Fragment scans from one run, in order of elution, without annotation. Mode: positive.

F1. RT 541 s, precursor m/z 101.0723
{"x": [83.0497, 98.0074, 101.0705],
 "relInt": [6, 7, 100]}

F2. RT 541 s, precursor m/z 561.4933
{"x": [81.0672, 90.9759, 137.1276, 158.9627, 166.1254, 262.2528, 263.2524, 264.2689, 280.2707, 282.2791, 299.3050, 309.3290, 310.3098, 327.3429, 353.7864, 542.4243, 542.4964, 543.5042, 544.4955, 559.3613, 559.4986, 561.4850],
 "relInt": [11, 14, 15, 11, 11, 87, 21, 13, 10, 74, 31, 35, 100, 18, 10, 13, 78, 36, 10, 14, 17, 56]}

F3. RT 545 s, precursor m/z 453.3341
{"x": [187.0355, 205.0467, 453.3324],
 "relInt": [49, 4, 100]}

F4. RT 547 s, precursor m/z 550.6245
{"x": [101.0570, 151.1100, 158.9641, 160.1158, 190.9023, 195.0955, 216.9234, 218.9242, 279.1166, 296.3330, 298.3447, 299.3451, 300.3541, 382.9732, 447.5417, 454.7436, 467.2677, 497.3826, 530.4504, 534.4946, 538.4717, 550.6284],
 "relInt": [1, 2, 1, 2, 1, 1, 3, 1, 2, 3, 15, 2, 2, 2, 2, 2, 1, 2, 2, 2, 2, 100]}

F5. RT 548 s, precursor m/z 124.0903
{"x": [83.0589, 84.0456, 124.0870],
 "relInt": [2, 1, 100]}

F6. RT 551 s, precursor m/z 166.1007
{"x": [84.0424, 124.0857, 125.0832, 149.0762, 166.0979],
 "relInt": [4, 57, 15, 5, 100]}

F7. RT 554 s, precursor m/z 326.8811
{"x": [90.9755, 123.9391, 137.0493, 157.9467, 158.9644, 166.1320, 169.0375, 184.8858, 190.9056, 191.8989, 263.8876, 264.8888, 281.8986, 302.8272, 308.1239, 325.1666],
 "relInt": [100, 4, 6, 5, 29, 5, 9, 10, 8, 5, 13, 4, 6, 5, 6, 8]}

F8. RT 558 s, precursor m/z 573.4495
{"x": [87.0529, 90.9811, 95.0824, 147.0000, 177.0150, 184.8936, 189.0821, 200.9545, 268.9407, 295.2263, 336.9251, 346.9385, 353.7908, 401.1393, 438.8831, 503.2787, 547.2838, 570.4461, 570.7373, 571.3937, 571.4539, 573.4472],
 "relInt": [9, 7, 10, 8, 7, 12, 8, 15, 7, 15, 7, 8, 10, 7, 9, 8, 7, 10, 12, 8, 11, 100]}

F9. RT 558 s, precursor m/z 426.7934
{"x": [90.9771, 105.0028, 115.0457, 125.0227, 137.0528, 138.1334, 149.1071, 165.0949, 166.1269, 180.0980, 181.0817, 190.9057, 191.0200, 233.0243, 240.2679, 258.8849, 258.9677, 259.1068, 366.1907, 384.7379, 409.1849, 425.2243],
 "relInt": [100, 7, 8, 7, 9, 18, 10, 16, 9, 8, 9, 26, 10, 7, 11, 7, 7, 7, 8, 7, 8, 13]}

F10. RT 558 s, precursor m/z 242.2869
{"x": [85.1012, 90.9437, 140.0471, 184.8279, 184.8903, 198.9624, 210.8857, 216.1223, 221.0215, 242.2842],
 "relInt": [13, 8, 6, 5, 11, 6, 5, 5, 7, 100]}

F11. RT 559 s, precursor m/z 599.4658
{"x": [80.9448, 90.9760, 172.1357, 184.8830, 209.9135, 226.9468, 284.8051, 295.1357, 296.8641, 301.2150, 317.2089, 317.8722, 322.2074, 362.9282, 442.7577, 509.4130, 556.9995, 596.7761, 597.3716, 597.4543, 597.6103, 599.4638],
 "relInt": [2, 3, 3, 2, 2, 7, 2, 4, 2, 3, 3, 3, 2, 4, 2, 3, 2, 2, 5, 4, 3, 100]}

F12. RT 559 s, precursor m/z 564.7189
{"x": [90.9755, 140.0696, 158.9602, 226.9473, 258.9557, 262.2468, 264.2683, 282.2809, 283.2807, 284.8056, 299.9748, 310.3094, 327.3436, 396.1176, 398.1693, 404.3865, 544.5107, 545.5259, 561.3176, 561.4042, 562.3267, 564.7168],
 "relInt": [13, 11, 32, 41, 10, 13, 42, 29, 17, 12, 10, 40, 18, 11, 11, 11, 70, 32, 35, 15, 35, 100]}

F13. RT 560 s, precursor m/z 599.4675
{"x": [90.9785, 117.0925, 184.8933, 195.9563, 200.9534, 226.9471, 258.8915, 261.8998, 263.8615, 284.8159, 294.9345, 317.2094, 321.2601, 362.9020, 430.8850, 488.7745, 532.4045, 558.9967, 596.6038, 597.3578, 597.3835, 599.4649],
 "relInt": [4, 5, 5, 3, 5, 9, 3, 3, 3, 7, 6, 3, 3, 5, 3, 4, 3, 3, 3, 3, 4, 100]}

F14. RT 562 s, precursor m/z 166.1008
{"x": [83.0563, 84.0440, 85.0415, 107.0605, 124.0851, 125.0817, 150.0472, 150.0678, 166.0970],
 "relInt": [4, 4, 4, 4, 100, 18, 4, 6, 75]}

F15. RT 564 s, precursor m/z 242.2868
{"x": [106.9493, 131.0086, 135.9767, 162.0930, 184.8922, 242.2836],
 "relInt": [6, 4, 6, 4, 7, 100]}

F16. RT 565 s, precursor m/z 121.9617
{"x": [80.0481, 121.9632],
 "relInt": [9, 100]}

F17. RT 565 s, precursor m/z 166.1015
{"x": [83.0613, 84.0433, 93.0708, 123.0628, 124.0868, 125.0640, 125.0857, 147.0001, 149.0875, 151.0068, 166.0977],
 "relInt": [7, 4, 3, 2, 57, 2, 4, 3, 3, 2, 100]}

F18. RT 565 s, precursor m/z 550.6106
{"x": [151.1472, 195.0195, 213.0410, 216.9277, 217.0877, 236.2421, 243.9465, 264.2683, 296.3322, 298.3476, 299.3411, 315.1947, 328.2929, 347.8996, 384.8952, 437.8486, 493.9918, 536.5020, 547.3865, 547.4315, 548.3836, 548.4520],
 "relInt": [13, 20, 14, 36, 13, 14, 12, 52, 15, 100, 14, 13, 14, 14, 31, 14, 13, 22, 21, 15, 14, 13]}

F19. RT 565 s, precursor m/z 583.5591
{"x": [90.9775, 93.0683, 125.0951, 125.1358, 141.1265, 163.1485, 177.1644, 179.1159, 184.8878, 196.1779, 226.9296, 226.9564, 247.2423, 265.2532, 266.2458, 283.2650, 284.2696, 301.2124, 303.2316, 331.9486, 529.4886, 547.5132],
 "relInt": [5, 5, 6, 6, 6, 8, 8, 5, 6, 7, 5, 8, 7, 40, 6, 100, 9, 5, 11, 7, 9, 6]}

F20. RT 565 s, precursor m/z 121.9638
{"x": [107.0717, 121.9654],
 "relInt": [8, 100]}

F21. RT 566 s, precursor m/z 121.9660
{"x": [110.0615, 121.9654],
 "relInt": [9, 100]}

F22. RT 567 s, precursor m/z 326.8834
{"x": [90.9752, 91.9691, 108.9443, 115.9631, 116.0499, 126.0276, 133.9767, 135.1184, 141.0513, 147.0109, 152.9541, 158.9647, 160.9681, 190.8959, 193.0819, 211.0992, 217.1414, 221.2272, 233.8985, 242.8457, 245.0423, 325.1042],
 "relInt": [100, 7, 8, 6, 11, 7, 8, 6, 9, 7, 8, 68, 13, 10, 8, 8, 7, 12, 8, 6, 7, 10]}

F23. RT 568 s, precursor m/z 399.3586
{"x": [87.9748, 92.9474, 97.0618, 104.9939, 109.0997, 140.0824, 172.9884, 181.0495, 183.1996, 184.8891, 190.8941, 245.0482, 265.1419, 284.8202, 289.2833, 302.8202, 337.1487, 344.1320, 377.9968, 397.2928, 397.4305, 399.3577],
 "relInt": [10, 14, 32, 8, 9, 13, 10, 10, 9, 14, 7, 12, 7, 12, 12, 9, 9, 10, 25, 35, 11, 100]}

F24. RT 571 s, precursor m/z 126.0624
{"x": [84.0446, 85.0786, 124.0818, 126.0661],
 "relInt": [27, 33, 52, 100]}

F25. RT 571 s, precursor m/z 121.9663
{"x": [121.0775, 121.1028, 121.9650, 122.0709, 122.0952],
 "relInt": [7, 8, 100, 38, 40]}

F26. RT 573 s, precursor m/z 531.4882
{"x": [90.9785, 91.9781, 118.0308, 135.0041, 156.9438, 158.9617, 179.0597, 183.0622, 185.1245, 195.9735, 226.9523, 264.9622, 296.8954, 310.0670, 318.7952, 325.2184, 336.9376, 385.0536, 443.8283, 517.4282, 529.3798, 531.4815],
 "relInt": [18, 8, 8, 9, 8, 38, 8, 9, 9, 8, 81, 9, 10, 9, 9, 9, 8, 9, 8, 9, 8, 100]}

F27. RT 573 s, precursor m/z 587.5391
{"x": [85.0581, 148.9901, 188.1164, 226.9454, 233.0744, 250.8702, 257.0983, 306.1341, 333.0417, 333.2956, 420.7750, 441.2908, 467.8777, 474.2935, 530.3653, 566.5396, 584.0737, 584.3945, 584.7372, 585.2847, 585.4196, 585.8687],
 "relInt": [22, 27, 18, 18, 26, 23, 20, 22, 18, 20, 33, 18, 19, 20, 19, 18, 36, 100, 59, 31, 27, 22]}

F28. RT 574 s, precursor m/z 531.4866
{"x": [90.9778, 120.9906, 158.9622, 169.9887, 179.1431, 184.8901, 190.9013, 226.8844, 226.9519, 235.9632, 259.0824, 282.0397, 285.1688, 307.0495, 323.8391, 395.8038, 404.7136, 407.2397, 473.2297, 487.3270, 529.3525, 531.4852],
 "relInt": [7, 5, 5, 2, 2, 2, 2, 2, 18, 2, 2, 2, 2, 3, 3, 2, 2, 2, 2, 3, 2, 100]}

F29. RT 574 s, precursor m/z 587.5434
{"x": [90.9755, 157.0968, 158.9619, 181.0836, 226.9495, 227.9569, 246.1078, 253.9272, 258.8586, 281.2452, 287.2333, 295.1276, 297.0663, 321.9016, 350.8090, 352.8808, 417.3260, 431.3863, 514.2567, 584.0609, 584.4047, 587.5496],
 "relInt": [11, 6, 10, 9, 7, 6, 6, 6, 6, 8, 6, 6, 7, 6, 8, 7, 7, 9, 6, 18, 42, 100]}

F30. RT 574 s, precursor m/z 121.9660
{"x": [121.9641, 122.0692, 122.0956],
 "relInt": [100, 31, 74]}

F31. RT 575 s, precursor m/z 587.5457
{"x": [90.9767, 132.9833, 175.1333, 190.8976, 212.9748, 216.9301, 226.9511, 229.1405, 233.0189, 305.8777, 474.3233, 504.9800, 584.0652, 584.3959, 584.4377, 584.7267, 584.9923, 585.3057, 585.3637, 585.4127, 585.5089, 587.5473],
 "relInt": [6, 5, 5, 5, 6, 7, 5, 6, 5, 7, 8, 6, 10, 8, 6, 7, 5, 5, 5, 11, 6, 100]}

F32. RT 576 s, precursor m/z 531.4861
{"x": [90.9768, 119.9564, 158.9649, 172.9803, 184.8902, 195.9773, 200.9566, 213.9223, 226.9503, 227.9569, 294.2491, 362.9230, 365.0180, 392.9991, 404.8808, 421.8385, 473.1648, 491.0453, 522.0244, 529.2733, 529.3341, 531.4874],
 "relInt": [2, 1, 2, 1, 1, 1, 1, 1, 10, 1, 1, 1, 1, 1, 1, 1, 2, 1, 1, 1, 1, 100]}

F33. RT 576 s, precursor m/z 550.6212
{"x": [92.8849, 107.9718, 132.1061, 157.1005, 170.0286, 188.9679, 216.9256, 282.2818, 296.3289, 298.3464, 299.3569, 325.8147, 337.0076, 340.2088, 379.1658, 413.7734, 482.9669, 484.8232, 485.2603, 538.6439, 547.9340, 550.6293],
 "relInt": [2, 1, 1, 1, 1, 1, 3, 1, 2, 12, 3, 1, 1, 1, 1, 1, 1, 1, 1, 1, 1, 100]}

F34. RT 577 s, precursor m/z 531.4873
{"x": [90.9746, 135.1048, 158.9638, 190.9053, 226.9508, 227.9536, 233.0197, 298.8602, 362.9324, 452.2995, 507.3628, 529.2465, 529.4219, 531.4875],
 "relInt": [8, 2, 4, 4, 48, 2, 2, 3, 3, 2, 3, 2, 4, 100]}

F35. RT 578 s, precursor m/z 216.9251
{"x": [80.9484, 82.9426, 90.9766, 142.0603, 148.0091, 175.0293, 177.1360],
 "relInt": [100, 27, 57, 40, 34, 26, 33]}

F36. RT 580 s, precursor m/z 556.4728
{"x": [81.0274, 95.0851, 109.1025, 143.0822, 204.9843, 216.9196, 226.9471, 348.9403, 348.9619, 457.2585, 475.5755, 538.4173, 538.4669, 538.5369, 539.4675, 539.5103, 553.3461, 553.8414, 554.3679, 554.4220, 554.8621, 556.4767],
 "relInt": [3, 5, 6, 3, 3, 7, 3, 3, 3, 5, 3, 4, 12, 4, 6, 3, 7, 8, 6, 7, 5, 100]}

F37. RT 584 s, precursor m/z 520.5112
{"x": [90.9761, 168.9188, 181.0829, 202.1196, 216.9189, 218.0285, 226.9187, 226.9568, 252.2740, 264.2657, 270.3125, 283.0615, 315.1903, 317.0480, 351.9016, 355.9981, 361.2708, 481.2739, 503.2290, 516.3524, 517.3632, 520.5187],
 "relInt": [36, 13, 16, 13, 35, 16, 14, 37, 21, 30, 17, 13, 18, 19, 16, 14, 17, 13, 14, 15, 45, 100]}

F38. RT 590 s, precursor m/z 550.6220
{"x": [81.0301, 90.9751, 137.1364, 158.9634, 216.9193, 226.9509, 243.9335, 256.9539, 264.2546, 276.9503, 291.1569, 298.3461, 299.3427, 317.1325, 345.2442, 413.2716, 484.0710, 521.4346, 536.6913, 547.3047, 547.4934, 550.6299],
 "relInt": [1, 1, 1, 1, 1, 2, 1, 1, 1, 1, 1, 5, 1, 1, 1, 1, 1, 1, 1, 1, 1, 100]}

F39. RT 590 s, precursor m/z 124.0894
{"x": [83.0628, 84.0428, 124.0865],
 "relInt": [3, 1, 100]}

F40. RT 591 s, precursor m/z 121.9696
{"x": [81.0439, 82.0625, 82.9369, 114.9803],
 "relInt": [88, 64, 76, 100]}

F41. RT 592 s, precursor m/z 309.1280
{"x": [80.9448, 90.9761, 96.0902, 123.0389, 124.0849, 125.0660, 173.9901, 184.0335, 195.9690, 198.0372, 201.0985, 237.0640, 237.1054, 240.0893, 242.9302, 246.9917, 271.1634, 307.1516, 307.1897, 309.1314],
 "relInt": [14, 9, 5, 4, 6, 5, 6, 4, 4, 8, 5, 4, 4, 5, 4, 7, 7, 12, 7, 100]}

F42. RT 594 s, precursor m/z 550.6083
{"x": [90.9783, 117.0932, 153.1297, 226.9552, 241.8640, 258.1754, 273.1039, 292.2051, 296.3379, 298.3469, 299.3508, 340.0349, 371.2464, 393.2247, 415.1966, 438.3051, 520.8082, 530.8746, 547.3303, 547.4639, 548.1475, 548.6355],
 "relInt": [8, 10, 10, 16, 13, 11, 8, 9, 11, 100, 19, 9, 8, 8, 8, 9, 14, 8, 8, 11, 8, 9]}

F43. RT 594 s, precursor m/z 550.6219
{"x": [170.0322, 211.1651, 223.9633, 226.9493, 273.1765, 281.1350, 290.9633, 291.2198, 296.2582, 296.3349, 298.3486, 299.3481, 300.3560, 306.1654, 367.9355, 382.3560, 423.1865, 432.3956, 481.8639, 483.3323, 547.3792, 548.3832],
 "relInt": [9, 14, 9, 14, 11, 9, 9, 11, 12, 14, 100, 16, 9, 14, 19, 9, 10, 11, 12, 9, 11, 14]}

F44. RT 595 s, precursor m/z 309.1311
{"x": [90.9759, 125.0205, 145.0896, 165.1212, 177.1192, 237.1113, 253.1508, 264.1516, 307.1527, 307.2145, 309.1297],
 "relInt": [9, 9, 7, 5, 9, 5, 6, 7, 6, 7, 100]}

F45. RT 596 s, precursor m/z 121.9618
{"x": [107.0056, 108.9382, 121.9656],
 "relInt": [9, 10, 100]}

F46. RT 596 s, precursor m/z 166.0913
{"x": [123.0794, 124.0861, 125.0799, 148.0852],
 "relInt": [5, 100, 13, 7]}

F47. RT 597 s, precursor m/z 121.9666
{"x": [80.0503, 121.9661],
 "relInt": [3, 100]}

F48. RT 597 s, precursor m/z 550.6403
{"x": [80.9479, 158.9725, 284.9758, 297.3316, 298.3477, 299.3506, 314.0822, 317.2161, 326.9539, 327.2206, 350.6607, 363.2082, 365.2661, 382.9106, 413.2337, 459.2912, 475.3101, 481.0339, 484.9300, 501.2965, 547.3176, 547.5106],
 "relInt": [26, 14, 8, 8, 100, 35, 10, 13, 11, 14, 8, 8, 10, 8, 10, 8, 9, 11, 9, 11, 10, 8]}

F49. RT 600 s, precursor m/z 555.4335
{"x": [101.0696, 122.0523, 158.9617, 226.9515, 255.0540, 268.1200, 273.1772, 283.7888, 284.8078, 305.0903, 327.1326, 327.2283, 351.0005, 363.1675, 419.9814, 511.3717, 551.6279, 552.6290, 553.0070, 553.3567, 553.8333, 555.4388],
 "relInt": [9, 7, 6, 14, 10, 7, 14, 6, 7, 6, 10, 13, 6, 8, 9, 8, 12, 38, 8, 31, 20, 100]}

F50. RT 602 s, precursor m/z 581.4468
{"x": [99.0817, 106.0783, 133.0963, 148.9806, 182.0646, 185.1567, 192.0352, 193.1672, 202.0503, 240.9070, 263.9634, 276.0365, 281.2510, 299.1934, 303.2271, 327.2931, 331.9471, 578.6715, 579.3404, 579.4317, 579.6639, 581.4457],
 "relInt": [17, 17, 24, 17, 18, 18, 20, 22, 18, 22, 28, 17, 24, 25, 34, 34, 21, 53, 25, 28, 24, 100]}

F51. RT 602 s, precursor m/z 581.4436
{"x": [90.9438, 137.0971, 151.1431, 165.1265, 175.1474, 209.1043, 238.1160, 245.2228, 263.2493, 300.1944, 303.1773, 303.9507, 321.8634, 325.3476, 349.2720, 359.8601, 408.9301, 521.2702, 578.4977, 578.6575, 579.3309, 579.6675],
 "relInt": [22, 22, 21, 21, 22, 21, 22, 21, 33, 24, 23, 33, 22, 27, 22, 27, 22, 22, 42, 100, 26, 39]}

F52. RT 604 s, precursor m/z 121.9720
{"x": [80.9410, 95.0611],
 "relInt": [100, 89]}

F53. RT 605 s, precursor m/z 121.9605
{"x": [120.9874, 121.0602, 121.9655, 122.0575, 122.0707, 122.0980],
 "relInt": [8, 7, 100, 15, 12, 49]}

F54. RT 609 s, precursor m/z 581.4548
{"x": [90.9743, 195.9712, 226.9507, 263.9446, 263.9702, 264.2346, 298.7872, 301.2071, 302.2203, 325.2109, 326.2126, 326.3792, 331.9461, 425.1760, 444.4882, 578.3397, 578.4254, 578.6678, 579.3123, 579.4871, 579.6644, 581.4489],
 "relInt": [8, 9, 5, 10, 6, 5, 4, 13, 6, 34, 7, 4, 5, 4, 4, 5, 4, 19, 4, 7, 5, 100]}

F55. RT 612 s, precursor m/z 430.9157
{"x": [87.0540, 90.9763, 92.9857, 129.9689, 158.9654, 182.9616, 184.8902, 187.0388, 221.9565, 226.9161, 226.9513, 227.0218, 230.9909, 281.0853, 315.1901, 362.9208, 429.2215, 429.2499, 429.2866, 429.3698],
 "relInt": [5, 33, 6, 5, 20, 6, 6, 5, 5, 5, 100, 5, 4, 5, 5, 12, 5, 7, 8, 6]}

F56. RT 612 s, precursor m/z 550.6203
{"x": [80.9499, 120.9914, 124.0934, 177.1236, 181.9551, 203.1351, 233.0739, 234.7672, 243.9426, 288.9967, 295.8794, 296.3293, 298.3486, 299.3524, 314.9953, 343.1341, 345.2386, 387.9896, 484.2039, 503.6571, 547.5076, 548.1878],
 "relInt": [12, 14, 10, 12, 13, 10, 11, 13, 13, 10, 10, 18, 100, 13, 11, 10, 12, 13, 10, 14, 16, 10]}

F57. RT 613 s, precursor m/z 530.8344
{"x": [90.9772, 158.9630, 226.9040, 226.9512, 227.9566, 244.9704, 258.9915, 327.1973, 349.1262, 362.9156, 397.0221, 514.4503, 514.4858],
 "relInt": [8, 7, 8, 100, 4, 5, 5, 5, 5, 6, 5, 11, 7]}

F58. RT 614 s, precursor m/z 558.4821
{"x": [145.0536, 158.9618, 165.1213, 195.9715, 211.0965, 226.9521, 255.9828, 288.2331, 293.0952, 311.1471, 320.8724, 418.3097, 428.9744, 489.7933, 492.9046, 515.3166, 515.3435, 524.2527, 531.3655, 540.4821, 542.4793, 556.3627],
 "relInt": [50, 100, 39, 44, 71, 97, 47, 41, 56, 50, 56, 44, 42, 45, 52, 67, 73, 58, 44, 83, 82, 80]}

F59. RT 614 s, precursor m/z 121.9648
{"x": [76.2994, 121.9667],
 "relInt": [14, 100]}

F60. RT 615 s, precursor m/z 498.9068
{"x": [90.9744, 101.0708, 104.0086, 158.9656, 166.8510, 226.9514, 227.9534, 228.9568, 256.2561, 294.9042, 294.9312, 295.8973, 323.9153, 326.0050, 362.9310, 396.9982, 399.2522, 425.1854, 455.2610, 496.3643, 497.0964, 497.2289],
 "relInt": [7, 7, 6, 36, 6, 100, 6, 5, 5, 6, 8, 7, 6, 5, 11, 4, 5, 5, 8, 4, 6, 8]}

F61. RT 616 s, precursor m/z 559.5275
{"x": [90.9747, 125.0910, 175.0308, 184.8932, 184.9798, 226.9479, 245.9619, 247.1699, 285.1305, 286.9847, 322.9875, 325.9942, 352.8022, 352.9025, 416.4074, 427.8847, 458.2883, 488.3583, 491.2831, 515.3188, 556.3657, 557.2863],
 "relInt": [46, 58, 33, 32, 36, 100, 38, 33, 27, 30, 29, 29, 29, 39, 50, 33, 32, 35, 35, 30, 45, 40]}

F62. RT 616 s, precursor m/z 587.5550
{"x": [133.9806, 200.9548, 218.9158, 233.0261, 234.9791, 235.9666, 294.9448, 325.2123, 352.8981, 374.9559, 380.9818, 420.8777, 423.9919, 450.9602, 518.9887, 545.3736, 566.8900, 584.3198, 584.4044, 585.2907, 585.3477, 586.0466],
 "relInt": [56, 100, 56, 75, 62, 69, 100, 56, 56, 62, 66, 91, 72, 72, 91, 78, 62, 69, 81, 56, 100, 69]}

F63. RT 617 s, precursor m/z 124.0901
{"x": [83.0610, 107.0599, 124.0865],
 "relInt": [3, 1, 100]}

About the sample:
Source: Homo sapiens
Mass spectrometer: impact
Run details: material: feces; extract: ethanol-water (9:1); clinical group: healthy; time: day 6; method: C18 reverse phase, ESI positive, Maxis Impact HD
Title: Malawi Legume Study
Repository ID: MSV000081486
